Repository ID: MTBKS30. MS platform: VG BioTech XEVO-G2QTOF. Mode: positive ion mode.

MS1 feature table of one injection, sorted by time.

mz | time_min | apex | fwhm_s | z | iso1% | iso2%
112.517 | 8.23 | 1.9e2 | 2 | - | - | -
511.187 | 8.23 | 1.1e2 | 4 | - | - | -
131.534 | 8.24 | 1.8e2 | 6 | - | - | -
415.219 | 8.25 | 1.5e2 | 2 | - | - | -
142.125 | 8.25 | 2.8e2 | 2 | - | - | -
156.991 | 8.25 | 1.4e2 | 7 | - | - | -
140.999 | 8.25 | 1.2e2 | 1 | - | - | -
90.502 | 8.26 | 2.2e2 | 1 | - | - | -
648.200 | 8.26 | 1.6e2 | 2 | - | - | -
224.170 | 8.27 | 1.3e2 | 3 | - | - | -
130.051 | 8.27 | 1.6e2 | 3 | - | - | -
171.142 | 8.27 | 1.4e2 | 3 | - | - | -
165.984 | 8.27 | 1.4e2 | 2 | - | - | -
186.978 | 8.28 | 1.4e2 | 2 | - | - | -
139.984 | 8.28 | 1.4e2 | 2 | - | - | -
648.218 | 8.28 | 1.8e2 | 4 | - | - | -
110.021 | 8.28 | 1.6e2 | 3 | - | - | -
169.980 | 8.28 | 1.2e2 | 4 | - | - | -
142.122 | 8.28 | 3.2e2 | 10 | - | - | -
355.100 | 8.28 | 2.0e2 | 3 | - | - | -
164.042 | 8.28 | 1.5e2 | 2 | - | - | -
213.184 | 8.29 | 1.4e2 | 2 | - | - | -
102.033 | 8.29 | 1.3e2 | 2 | - | - | -
279.237 | 8.30 | 2.3e2 | 1 | - | - | -
148.057 | 8.30 | 1.2e2 | 1 | - | - | -
186.957 | 8.30 | 1.2e2 | 3 | - | - | -
182.985 | 8.30 | 1.1e2 | 2 | - | - | -
128.105 | 8.30 | 1.7e2 | 5 | - | - | -
94.044 | 8.30 | 1.3e2 | 2 | - | - | -
90.506 | 8.30 | 3.9e2 | 3 | - | - | -
449.106 | 8.30 | 3.6e2 | 2 | - | - | -
113.016 | 8.30 | 2.9e2 | 5 | - | - | -
251.138 | 8.31 | 2.3e2 | 2 | - | - | -
279.232 | 8.31 | 2.6e2 | 5 | - | - | -
111.119 | 8.32 | 1.6e2 | 2 | - | - | -
648.209 | 8.32 | 1.5e2 | 6 | - | - | -
186.974 | 8.32 | 1.1e2 | 3 | - | - | -
91.503 | 8.32 | 1.8e2 | 2 | - | - | -
297.232 | 8.32 | 1.1e2 | 2 | - | - | -
169.973 | 8.32 | 1.1e2 | 2 | - | - | -
110.019 | 8.32 | 2.7e2 | 2 | - | - | -
111.115 | 8.32 | 2.0e2 | 4 | - | - | -
141.983 | 8.32 | 1.9e2 | 7 | - | - | -
184.987 | 8.33 | 4.2e2 | 5 | - | - | -
131.533 | 8.33 | 1.2e2 | 5 | - | - | -
281.245 | 8.33 | 3.3e2 | 7 | - | - | -
94.046 | 8.33 | 1.2e2 | 3 | - | - | -
355.092 | 8.33 | 1.2e2 | 3 | - | - | -
195.989 | 8.33 | 1.1e2 | 2 | - | - | -
148.059 | 8.34 | 1.6e2 | 2 | - | - | -
147.930 | 8.34 | 1.8e2 | 3 | - | - | -
190.956 | 8.35 | 1.6e2 | 3 | - | - | -
223.993 | 8.35 | 1.5e2 | 4 | - | - | -
140.995 | 8.35 | 1.5e2 | 6 | - | - | -
223.989 | 8.35 | 1.4e2 | 4 | - | - | -
156.994 | 8.35 | 1.3e2 | 1 | - | - | -
186.982 | 8.36 | 2.2e2 | 2 | - | - | -
449.111 | 8.36 | 2.0e2 | 3 | - | - | -
90.503 | 8.36 | 3.7e2 | 3 | - | - | -
648.222 | 8.36 | 1.2e2 | 6 | - | - | -
171.151 | 8.39 | 1.8e2 | 4 | - | - | -
213.186 | 8.39 | 1.8e2 | 4 | - | - | -
91.500 | 8.39 | 1.6e2 | 3 | - | - | -
227.201 | 8.39 | 1.5e2 | 2 | - | - | -
367.151 | 8.39 | 2.7e2 | 4 | 2 | 47 | -
188.957 | 8.39 | 1.3e2 | 4 | - | - | -
165.986 | 8.39 | 1.1e2 | 4 | - | - | -
261.221 | 8.40 | 1.4e2 | 5 | - | - | -
715.319 | 8.40 | 1.2e2 | 2 | - | - | -
160.100 | 8.40 | 1.2e2 | 2 | - | - | -
116.067 | 8.40 | 1.2e2 | 1 | - | - | -
353.271 | 8.41 | 5.6e2 | 5 | - | - | -
156.988 | 8.41 | 1.3e2 | 5 | - | - | -
158.964 | 8.41 | 1.9e2 | 1 | - | - | -
368.150 | 8.41 | 1.7e2 | 2 | - | - | -
153.131 | 8.41 | 1.3e2 | 1 | - | - | -
497.317 | 8.41 | 1.2e2 | 1 | - | - | -
149.930 | 8.41 | 1.6e2 | 4 | - | - | -
182.960 | 8.41 | 1.5e2 | 2 | - | - | -
295.225 | 8.42 | 1.2e2 | 3 | - | - | -
91.504 | 8.42 | 2.1e2 | 1 | - | - | -
130.049 | 8.42 | 2.1e2 | 5 | - | - | -
111.521 | 8.43 | 4.4e2 | 6 | - | - | -
186.980 | 8.43 | 1.4e2 | 2 | - | - | -
648.225 | 8.43 | 1.4e2 | 3 | - | - | -
279.229 | 8.43 | 2.0e2 | 3 | 1 | 26 | -
227.199 | 8.43 | 1.3e2 | 4 | - | - | -
279.233 | 8.44 | 2.7e2 | 2 | 1 | 19 | -
223.989 | 8.44 | 2.1e2 | 2 | - | - | -
171.148 | 8.44 | 1.5e2 | 2 | - | - | -
153.128 | 8.44 | 1.6e2 | 1 | - | - | -
223.985 | 8.44 | 1.1e2 | 2 | - | - | -
148.060 | 8.45 | 2.1e2 | 2 | - | - | -
213.181 | 8.45 | 1.2e2 | 3 | - | - | -
211.171 | 8.45 | 1.3e2 | 4 | - | - | -
224.166 | 8.46 | 2.5e2 | 1 | - | - | -
564.402 | 8.46 | 1.2e2 | 2 | - | - | -
112.520 | 8.46 | 2.4e2 | 2 | - | - | -
186.983 | 8.46 | 2.3e2 | 3 | - | - | -
295.229 | 8.46 | 2.0e2 | 3 | - | - | -
139.988 | 8.47 | 3.1e2 | 4 | - | - | -
142.123 | 8.47 | 3.0e2 | 5 | - | - | -
281.250 | 8.47 | 2.5e2 | 3 | - | - | -
190.959 | 8.47 | 1.4e2 | 2 | - | - | -
251.201 | 8.47 | 1.1e2 | 2 | - | - | -
251.142 | 8.47 | 2.5e2 | 1 | - | - | -
199.170 | 8.47 | 1.1e2 | 3 | - | - | -
130.053 | 8.47 | 1.6e2 | 2 | - | - | -
130.966 | 8.47 | 1.5e2 | 1 | - | - | -
128.107 | 8.47 | 1.5e2 | 3 | - | - | -
265.158 | 8.47 | 1.1e2 | 2 | - | - | -
279.239 | 8.48 | 2.0e2 | 2 | - | - | -
147.931 | 8.48 | 1.3e2 | 1 | - | - | -
251.139 | 8.49 | 2.6e2 | 2 | - | - | -
190.956 | 8.49 | 1.7e2 | 3 | - | - | -
223.986 | 8.49 | 1.6e2 | 2 | - | - | -
195.996 | 8.49 | 1.4e2 | 2 | - | - | -
395.366 | 8.49 | 4.2e2 | 2 | 1 | 19 | -
281.246 | 8.49 | 3.2e2 | 2 | - | - | -
251.146 | 8.49 | 1.4e2 | 2 | - | - | -
91.505 | 8.49 | 1.3e2 | 10 | - | - | -
141.981 | 8.49 | 1.5e2 | 3 | - | - | -
335.201 | 8.49 | 1.3e2 | 4 | - | - | -
126.970 | 8.50 | 1.1e2 | 2 | - | - | -
279.233 | 8.50 | 3.2e2 | 2 | - | - | -
188.958 | 8.51 | 1.5e2 | 1 | - | - | -
648.214 | 8.51 | 1.3e2 | 4 | - | - | -
111.524 | 8.51 | 3.8e2 | 4 | - | - | -
128.108 | 8.51 | 1.5e2 | 1 | - | - | -
182.962 | 8.52 | 1.1e2 | 6 | - | - | -
213.182 | 8.52 | 1.3e2 | 6 | - | - | -
223.991 | 8.52 | 1.3e2 | 4 | - | - | -
113.017 | 8.53 | 2.4e2 | 5 | - | - | -
355.111 | 8.53 | 1.8e2 | 4 | - | - | -
213.149 | 8.53 | 1.4e2 | 3 | - | - | -
91.502 | 8.53 | 1.1e2 | 4 | - | - | -
281.248 | 8.53 | 2.2e2 | 3 | - | - | -
110.023 | 8.53 | 1.1e2 | 3 | - | - | -
102.034 | 8.53 | 1.1e2 | 4 | - | - | -
151.034 | 8.54 | 1.4e2 | 4 | - | - | -
297.240 | 8.57 | 2.3e2 | 4 | - | - | -
564.403 | 8.57 | 1.6e2 | 4 | - | - | -
151.037 | 8.57 | 1.3e2 | 3 | - | - | -
265.150 | 8.57 | 1.4e2 | 5 | - | - | -
101.070 | 8.57 | 1.3e2 | 5 | - | - | -
158.964 | 8.58 | 3.0e2 | 1 | - | - | -
335.197 | 8.58 | 1.4e2 | 5 | - | - | -
156.986 | 8.58 | 1.3e2 | 1 | - | - | -
156.990 | 8.58 | 2.2e2 | 3 | - | - | -
355.102 | 8.58 | 1.6e2 | 2 | - | - | -
297.243 | 8.59 | 3.5e2 | 2 | - | - | -
281.243 | 8.59 | 2.8e2 | 2 | - | - | -
114.015 | 8.59 | 1.4e2 | 4 | - | - | -
279.230 | 8.59 | 2.9e2 | 2 | - | - | -
153.127 | 8.59 | 1.5e2 | 3 | - | - | -
353.269 | 8.59 | 1.2e2 | 4 | - | - | -
224.162 | 8.60 | 1.6e2 | 1 | - | - | -
227.203 | 8.60 | 2.9e2 | 1 | - | - | -
190.959 | 8.60 | 2.5e2 | 2 | - | - | -
195.995 | 8.60 | 1.2e2 | 3 | - | - | -
279.234 | 8.61 | 2.6e2 | 1 | - | - | -
165.984 | 8.61 | 1.2e2 | 2 | - | - | -
176.089 | 8.61 | 1.1e2 | 2 | - | - | -
224.167 | 8.61 | 1.8e2 | 2 | - | - | -
142.121 | 8.62 | 4.4e2 | 3 | - | - | -
355.094 | 8.62 | 1.6e2 | 2 | - | - | -
186.985 | 8.62 | 1.6e2 | 3 | - | - | -
148.061 | 8.62 | 2.0e2 | 2 | - | - | -
182.962 | 8.62 | 1.0e2 | 2 | - | - | -
112.518 | 8.63 | 2.5e2 | 7 | - | - | -
140.995 | 8.63 | 1.6e2 | 2 | - | - | -
227.199 | 8.63 | 1.4e2 | 2 | - | - | -
153.136 | 8.63 | 1.2e2 | 2 | - | - | -
147.933 | 8.63 | 1.6e2 | 1 | - | - | -
293.211 | 8.63 | 1.5e2 | 2 | - | - | -
111.516 | 8.63 | 1.4e2 | 2 | - | - | -
153.132 | 8.63 | 1.2e2 | 1 | - | - | -
157.999 | 8.63 | 1.1e2 | 2 | - | - | -
163.042 | 8.64 | 3.2e2 | 2 | - | - | -
130.050 | 8.64 | 2.3e2 | 3 | - | - | -
156.992 | 8.64 | 2.0e2 | 1 | - | - | -
182.984 | 8.64 | 1.2e2 | 2 | - | - | -
223.994 | 8.65 | 1.6e2 | 2 | - | - | -
251.197 | 8.65 | 1.5e2 | 2 | - | - | -
251.138 | 8.65 | 2.6e2 | 2 | - | - | -
195.992 | 8.65 | 2.0e2 | 2 | - | - | -
110.019 | 8.65 | 3.1e2 | 2 | - | - | -
158.964 | 8.65 | 2.5e2 | 2 | - | - | -
139.988 | 8.66 | 3.8e2 | 5 | - | - | -
148.058 | 8.66 | 1.4e2 | 2 | - | - | -
158.961 | 8.66 | 3.1e2 | 2 | - | - | -
112.520 | 8.66 | 2.5e2 | 2 | - | - | -
279.231 | 8.67 | 2.6e2 | 7 | - | - | -
132.531 | 8.67 | 1.3e2 | 3 | - | - | -
149.932 | 8.67 | 1.2e2 | 2 | - | - | -
298.247 | 8.67 | 1.2e2 | 1 | - | - | -
648.202 | 8.67 | 2.0e2 | 2 | - | - | -
223.990 | 8.67 | 1.7e2 | 4 | - | - | -
151.036 | 8.67 | 1.7e2 | 7 | - | - | -
131.533 | 8.67 | 1.8e2 | 6 | - | - | -
